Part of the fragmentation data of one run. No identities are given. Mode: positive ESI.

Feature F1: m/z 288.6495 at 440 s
m/e,rel_int
86.0981,20
96.9437,19
118.9225,21
140.9758,16
154.9440,15
170.9186,20
184.0722,100
196.9348,20
203.0464,23
210.9569,16
221.0855,17
226.0142,22
240.0755,17
252.0187,16
261.1070,15
270.2141,22
270.2554,15
279.1269,17

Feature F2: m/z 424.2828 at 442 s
m/e,rel_int
165.1252,4
205.1563,5
209.1796,4
225.1580,5
252.2670,49
253.2639,8
255.8130,4
270.2771,26
271.2842,6
283.9963,4
345.2250,4
350.2392,12
351.1770,4
363.2292,4
366.6566,4
371.2993,4
406.2664,5
424.2799,100

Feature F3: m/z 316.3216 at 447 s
m/e,rel_int
95.0810,6
123.1109,4
125.0145,4
187.0339,3
203.1056,3
229.1525,3
240.0984,12
263.2318,4
268.2968,11
279.2324,5
280.2993,5
293.6964,5
295.1228,3
295.1685,4
298.3094,58
299.2689,7
299.3152,8
316.3195,100

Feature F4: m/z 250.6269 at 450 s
m/e,rel_int
118.9199,45
121.1000,14
132.0249,19
135.0270,16
136.9044,17
136.9323,100
154.9407,24
161.9750,15
172.9511,29
175.1039,17
190.9568,17
195.1296,17
202.0862,22
208.1209,25
209.0917,15
216.9776,18
228.1235,14
233.0458,15

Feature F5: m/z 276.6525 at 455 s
m/e,rel_int
81.0713,52
93.0718,46
104.1098,43
112.9925,77
135.1217,62
149.0338,80
158.9702,86
167.0428,68
172.9523,52
175.0587,45
184.0718,86
188.9241,43
221.2320,62
225.9301,43
240.0353,43
256.0030,100
270.7698,42
275.1320,48

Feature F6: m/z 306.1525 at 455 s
m/e,rel_int
104.1108,46
112.9933,26
123.0869,19
136.9298,31
154.9426,16
162.9475,24
180.9572,28
184.0740,100
204.1737,16
228.9839,22
239.2309,19
240.0998,22
242.8095,22
268.1497,38
277.1591,68
286.1622,32
295.1476,33
300.1277,19

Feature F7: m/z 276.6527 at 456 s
m/e,rel_int
81.0716,51
86.0994,60
88.0392,49
104.1086,100
109.1004,75
124.9993,47
151.1550,70
177.1301,54
183.1736,58
184.0624,61
188.9207,58
206.9352,56
222.2254,56
239.2075,58
239.2396,61
240.0880,51
255.9992,74
271.9848,54

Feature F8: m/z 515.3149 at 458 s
m/e,rel_int
86.0947,4
104.1084,54
146.9820,13
162.9469,5
184.0734,11
198.9694,4
313.2715,22
415.2221,4
459.2485,100
460.2487,9
478.3373,3
486.2642,3
496.3427,6
498.3487,3
515.3160,61

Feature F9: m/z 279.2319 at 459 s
m/e,rel_int
81.0717,40
83.0828,20
86.0975,20
95.0875,38
109.1031,38
135.1187,22
136.9314,20
146.0327,18
149.1317,21
154.9420,31
172.9554,19
181.1234,22
184.0666,19
223.1673,21
240.0971,24
241.1102,22
261.2225,24
279.2302,100

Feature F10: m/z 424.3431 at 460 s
m/e,rel_int
85.0300,22
86.0945,3
95.0872,3
111.1160,3
164.1543,3
165.1629,3
188.9942,3
197.1309,3
240.1020,7
272.1603,4
279.2961,4
283.1562,4
339.2158,5
351.1631,4
363.2041,3
368.2047,3
395.8239,3
424.3405,100

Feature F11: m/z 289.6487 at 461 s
m/e,rel_int
81.0717,23
95.0820,9
131.9781,11
153.9586,9
165.0228,10
184.0703,13
196.9312,22
199.9404,12
218.9437,9
229.0557,10
238.9930,9
240.1006,100
241.0991,15
255.9971,12
268.0768,10
269.0059,10
272.9923,11
288.1439,23

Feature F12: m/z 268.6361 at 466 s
m/e,rel_int
97.1039,12
109.1036,12
123.1206,21
167.1776,14
170.9139,16
182.9202,14
187.9411,23
188.9242,13
211.0547,12
213.9585,100
215.9396,14
215.9554,23
217.9578,17
226.9427,15
248.8352,18
251.9547,12
258.1072,12
265.2554,27

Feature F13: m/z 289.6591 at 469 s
m/e,rel_int
104.1051,19
107.0864,14
120.0702,13
125.0014,18
160.0113,12
184.0701,31
196.9316,24
208.9379,15
233.0767,13
240.0978,100
241.1087,20
256.0003,69
265.2486,12
267.9630,12
277.1535,12
279.1636,13
280.1336,15
288.1416,22

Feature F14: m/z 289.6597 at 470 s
m/e,rel_int
86.1011,13
97.1024,30
104.1083,26
125.0025,18
164.9930,12
184.0720,51
196.9298,17
214.9416,13
214.9631,11
237.9889,17
240.0987,100
242.1036,11
252.9575,14
256.0057,29
272.9723,10
277.1523,12
280.1268,19
288.1479,22

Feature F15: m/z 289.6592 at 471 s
m/e,rel_int
83.0869,47
104.1078,71
121.1038,23
132.9782,22
149.1338,23
154.9727,25
167.0451,22
172.9534,31
181.0580,22
184.0723,57
196.9288,48
214.9381,26
222.9366,32
237.9921,71
240.0998,100
256.0026,77
266.1330,22
288.1389,32

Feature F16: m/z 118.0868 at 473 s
m/e,rel_int
80.0081,3
118.0872,100

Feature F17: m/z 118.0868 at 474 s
m/e,rel_int
104.9382,4
118.0866,100

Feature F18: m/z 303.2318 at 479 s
m/e,rel_int
85.1022,10
105.0706,13
117.0703,14
119.0849,10
121.1039,14
145.1003,11
146.1065,11
157.0957,8
161.1324,15
171.0701,9
183.1179,18
189.1647,19
201.1279,8
244.9483,10
276.9321,10
286.2230,13
291.1351,13
303.2301,100

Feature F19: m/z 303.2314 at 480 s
m/e,rel_int
91.0548,16
117.0740,10
118.9217,12
119.0816,19
133.1061,11
147.1149,12
157.1015,13
183.1212,13
201.1288,11
226.9386,13
233.1488,16
241.1862,11
261.1181,17
270.8390,12
271.9838,11
281.1646,14
285.2248,24
303.2297,100

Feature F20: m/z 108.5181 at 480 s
m/e,rel_int
86.5068,9
87.0069,21
95.5109,10
97.5148,8
98.5146,100

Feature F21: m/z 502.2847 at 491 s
m/e,rel_int
145.8658,12
313.1900,15
361.2721,18
397.2460,19
415.1198,11
415.2510,78
416.2528,26
418.1810,11
433.2619,100
434.2631,44
451.2746,96
452.2716,35
479.2660,100
480.3031,11
499.3373,76
499.4229,13
500.3394,22
500.4229,14

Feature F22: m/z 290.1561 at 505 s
m/e,rel_int
81.0716,46
85.1037,35
124.0075,19
146.9744,18
170.9135,19
177.9379,27
213.9578,55
215.9607,23
217.9532,27
244.9509,77
249.2552,18
267.2637,23
268.2719,28
269.9815,56
271.9811,100
273.9789,41
287.9810,22
290.1552,20

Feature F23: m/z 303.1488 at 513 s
m/e,rel_int
85.1029,24
86.1044,27
88.0404,64
124.0986,31
136.9327,91
151.1080,24
153.0415,23
154.9439,36
184.0737,33
190.9607,32
192.9582,31
194.1306,23
210.9703,78
251.9864,25
283.1315,56
291.1696,100
291.9029,31
299.6728,39

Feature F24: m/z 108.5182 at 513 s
m/e,rel_int
87.0073,50
87.5071,10
92.9482,8
94.7033,9
97.5125,8
98.4891,7
98.5134,100
108.5165,12

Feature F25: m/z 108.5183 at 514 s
m/e,rel_int
87.0051,100
96.0094,35
96.9517,14

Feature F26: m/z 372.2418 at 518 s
m/e,rel_int
93.0711,14
123.1177,15
131.0028,29
171.0109,12
173.1457,12
196.1100,20
241.1905,13
243.2225,16
261.2201,23
325.6742,15
334.1624,15
335.1891,18
353.2610,34
360.9049,16
364.2671,15
370.2050,13
370.3653,13
372.2465,100

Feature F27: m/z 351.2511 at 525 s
m/e,rel_int
95.0871,1
112.0268,4
131.0838,1
223.0513,2
230.1342,3
232.1324,2
242.0502,1
289.2576,1
294.1853,2
311.1864,4
312.1870,2
313.1924,1
329.1963,3
330.2001,1
348.7459,7
349.2429,11
349.7413,1
351.2511,100

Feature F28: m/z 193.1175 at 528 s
m/e,rel_int
109.1019,29
131.0006,46
131.9755,42
132.9583,28
135.0445,75
137.0541,33
143.0528,22
149.0131,41
149.9490,26
169.9625,25
171.9593,26
175.1469,30
193.1157,100

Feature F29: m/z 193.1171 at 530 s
m/e,rel_int
84.8704,26
98.9759,20
118.9632,16
120.0829,19
131.0011,50
134.9764,21
135.0447,42
142.1314,15
143.9732,15
146.0654,23
149.0127,33
151.1497,15
160.9706,17
165.9949,12
167.0186,23
172.0009,20
177.0832,20
193.1172,100

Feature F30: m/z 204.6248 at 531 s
m/e,rel_int
81.0697,5
83.0870,6
109.1019,7
111.1202,3
131.0006,37
149.0133,31
149.1333,5
167.0230,19
184.1127,12
193.1173,100
194.1179,5
195.1216,5
202.1220,16

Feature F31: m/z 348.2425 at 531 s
m/e,rel_int
81.0709,3
83.0885,3
112.0284,5
149.0128,4
193.1179,3
219.2109,3
223.0487,10
230.1317,4
237.2207,6
238.2229,3
293.1803,13
311.1891,30
311.2580,4
312.1946,5
329.2014,12
329.2649,7
330.2669,3
348.2429,100

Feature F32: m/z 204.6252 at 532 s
m/e,rel_int
81.0689,5
95.0873,4
105.0466,3
109.1032,4
112.9896,6
121.1049,4
131.0009,33
137.0123,5
149.0135,36
149.1313,4
167.0226,24
184.1144,9
193.1170,100
194.1156,6
202.1182,6

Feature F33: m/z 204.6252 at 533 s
m/e,rel_int
81.0718,5
95.0868,5
109.1029,5
121.1006,5
130.9991,6
137.1276,5
149.0114,29
167.0244,10
184.1104,7
193.1164,100
194.1191,8
202.1217,14

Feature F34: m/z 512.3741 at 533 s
m/e,rel_int
83.0898,7
142.0232,6
167.1434,4
223.0545,5
230.1357,7
293.1790,10
311.1948,6
329.1971,8
330.2034,5
338.3033,6
348.2419,100
348.7459,40
349.2257,11
367.2166,5
509.3300,6
510.3250,10
510.3834,7
512.3749,24

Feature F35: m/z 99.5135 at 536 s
m/e,rel_int
78.0014,41
87.0044,57
88.0025,45
96.0107,37
97.0104,100

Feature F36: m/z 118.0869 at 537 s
m/e,rel_int
94.9433,5
118.0866,100

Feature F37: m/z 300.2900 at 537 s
m/e,rel_int
83.0882,8
118.9701,8
121.1008,8
169.1023,9
169.1274,7
179.1811,8
198.9958,9
201.0432,8
218.1465,8
253.8774,8
257.2288,8
277.1819,9
279.1786,8
281.2381,9
283.2639,12
284.2645,10
297.1101,7
300.2878,100

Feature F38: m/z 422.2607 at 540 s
m/e,rel_int
109.1014,12
133.1002,11
135.1139,7
149.0185,6
159.1179,9
171.1376,7
175.1095,10
213.1629,8
237.2294,7
245.1525,7
269.2310,11
311.2402,9
367.1940,19
389.2578,11
400.7617,11
403.2893,7
419.7459,9
422.2555,100

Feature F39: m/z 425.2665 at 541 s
m/e,rel_int
85.0285,6
126.0348,5
153.9842,3
161.0310,3
184.0721,4
220.2737,3
240.0517,3
253.1183,3
259.1305,3
263.1633,3
265.1747,4
337.2002,4
345.2146,3
360.2913,3
365.3134,4
423.2924,4
423.3620,3
425.2652,100

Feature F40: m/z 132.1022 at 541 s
m/e,rel_int
86.0979,66
87.1007,16
88.0146,5
89.0130,8
98.0083,10
109.0192,6
126.9668,6
132.1002,100

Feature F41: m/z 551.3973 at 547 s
m/e,rel_int
112.0283,5
131.0010,11
184.0718,3
197.1181,12
206.1259,12
243.1418,11
263.2354,4
319.1945,7
337.2033,10
338.2095,6
374.2575,100
374.7603,61
375.2620,10
551.3981,13

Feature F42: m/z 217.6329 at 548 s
m/e,rel_int
81.0714,13
85.0693,5
91.0557,6
95.0858,14
109.1469,6
123.1162,8
131.0022,57
149.0124,79
165.1035,5
167.0212,22
167.9864,6
175.1542,5
197.1197,100
204.1855,6
206.1241,82
207.1248,5
207.1432,5
215.1357,7

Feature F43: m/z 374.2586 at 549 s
m/e,rel_int
95.0886,3
111.1182,4
112.0263,4
131.0027,6
149.0126,6
161.1380,3
187.0236,3
197.1226,4
203.1767,4
209.1140,2
263.2375,7
264.2339,3
319.1929,7
333.2339,3
337.2091,24
337.2747,6
355.2588,5
374.2590,100

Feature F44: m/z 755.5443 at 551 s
m/e,rel_int
135.0111,3
184.0732,22
245.2317,3
377.2661,32
378.2696,9
386.2595,10
397.2414,6
398.2538,7
401.2664,100
402.2681,27
403.2753,4
575.3992,4
575.8925,3
576.4003,3
734.5108,12
752.5197,3

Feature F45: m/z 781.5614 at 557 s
m/e,rel_int
86.0995,4
146.9812,3
147.1184,3
184.0729,32
212.1041,3
377.2125,4
377.2671,35
378.2707,8
423.2187,4
427.2814,100
428.2884,11
429.2895,5
505.3262,3
657.4544,4
693.9914,4
767.5004,4
778.5577,4
779.5468,7

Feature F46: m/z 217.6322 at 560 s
m/e,rel_int
79.0526,5
93.0726,8
131.0013,14
134.9343,5
137.1307,8
142.1328,5
149.0110,36
166.9969,5
175.1460,8
184.1151,6
192.9904,5
194.1277,5
197.1205,41
197.2168,5
199.1174,7
206.0380,5
206.1240,100
212.1967,5

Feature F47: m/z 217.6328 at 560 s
m/e,rel_int
81.0757,5
82.9821,10
95.0838,5
108.0923,4
109.1006,12
123.1171,5
131.0002,20
138.1380,5
141.1266,4
149.0156,27
151.1516,5
167.0179,4
197.1204,67
197.8541,4
199.1241,4
199.1578,5
206.1232,100
207.1265,4

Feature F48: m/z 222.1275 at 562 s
m/e,rel_int
83.0699,13
105.0661,8
115.0510,8
131.0035,9
148.9899,7
149.0126,18
153.0590,7
161.9626,14
163.1583,10
166.9874,10
167.9917,7
182.9583,8
197.9770,8
200.9731,15
205.1508,9
207.2397,7
213.1276,11
222.1275,100

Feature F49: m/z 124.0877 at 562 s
m/e,rel_int
116.9708,9
124.0866,100

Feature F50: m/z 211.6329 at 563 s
m/e,rel_int
98.9781,16
121.1026,10
130.9991,7
132.0036,6
149.0128,49
149.1349,10
149.9376,7
150.0678,17
192.1025,9
200.1251,100
202.1172,10

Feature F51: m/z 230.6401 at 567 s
m/e,rel_int
86.0980,7
93.0691,20
95.0830,9
97.0648,9
112.0290,16
130.9969,21
149.0094,7
165.9686,7
167.0178,10
189.0592,9
190.0924,6
207.1251,8
210.1298,100
210.1665,7
211.1424,15
219.1404,11
228.1053,11
229.0936,9

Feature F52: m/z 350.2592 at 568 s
m/e,rel_int
85.1025,4
111.9355,2
112.0290,30
114.0247,3
121.0334,4
131.0009,6
149.0115,3
223.0478,19
231.1446,16
239.2370,11
240.2357,2
295.1952,8
313.2051,11
313.2798,6
314.2114,3
331.2148,11
331.2832,4
350.2579,100

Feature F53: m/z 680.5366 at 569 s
m/e,rel_int
231.1434,6
350.2587,14
350.7600,7
353.2664,100
354.2695,14
515.3978,11
515.9002,7

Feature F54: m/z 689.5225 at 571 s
m/e,rel_int
239.2368,15
240.1302,16
241.0216,18
241.1275,9
243.0175,8
353.2660,11
354.2690,21
355.2727,15
358.2434,24
358.7445,10
359.2442,100
359.7462,43
360.2444,38
360.7434,15
405.2151,13
479.2520,11
524.3843,9
524.8879,9

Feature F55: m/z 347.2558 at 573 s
m/e,rel_int
112.0280,4
157.0180,5
167.0262,4
178.1028,5
231.1416,4
239.2429,14
295.1956,4
304.6878,5
313.2690,14
314.2705,5
322.1725,4
326.1589,5
327.1714,4
331.0408,4
331.2898,7
345.2385,7
345.3329,4
347.2546,100

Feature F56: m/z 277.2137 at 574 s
m/e,rel_int
133.0983,8
149.0225,10
156.8910,6
177.0472,7
187.1440,6
191.9782,5
221.0928,5
230.8712,7
275.2787,5
277.2119,100

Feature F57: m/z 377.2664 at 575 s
m/e,rel_int
109.0983,2
118.0896,5
135.1127,2
135.9192,3
167.0237,2
217.0340,2
247.2078,3
279.1235,2
289.2552,5
293.1803,9
294.1959,2
311.1909,25
312.1998,6
328.1658,3
329.1996,12
357.1940,4
375.2662,9
377.2660,100

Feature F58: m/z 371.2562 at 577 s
m/e,rel_int
86.0968,7
99.9010,11
112.0294,14
131.0045,16
147.1201,8
149.0138,10
203.1452,8
217.1982,8
231.1421,23
287.1988,9
295.1931,19
313.2058,8
331.2163,19
350.2620,100
350.7654,26
351.2625,10
369.2314,10
371.2586,85

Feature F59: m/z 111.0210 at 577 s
m/e,rel_int
79.0014,12
83.9981,16
87.0053,58
88.0056,100
89.0028,34
91.0054,12
96.0102,31
97.0112,72
98.0103,22
98.9615,14
100.0153,14
106.0140,61
107.0164,18
109.0194,52

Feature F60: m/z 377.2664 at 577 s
m/e,rel_int
109.1026,5
137.0970,7
191.1427,5
239.2339,10
240.1312,10
293.1638,6
294.1793,8
296.2067,5
298.2067,5
311.1945,11
329.2102,6
348.2610,5
357.2855,9
358.2617,11
360.7482,5
370.7787,5
375.2529,9
377.2659,100

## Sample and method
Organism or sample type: Mus musculus
Instrument: maXis
Strain: C57Bl/6
Time: 11 months
Material: feces
Extract: ethanol-water (9:1)
Health: NASH, obesity, HCC
Method: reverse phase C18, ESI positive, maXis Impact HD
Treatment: high-fat diet
Antibiotics: none
Genotype: wild type
Study: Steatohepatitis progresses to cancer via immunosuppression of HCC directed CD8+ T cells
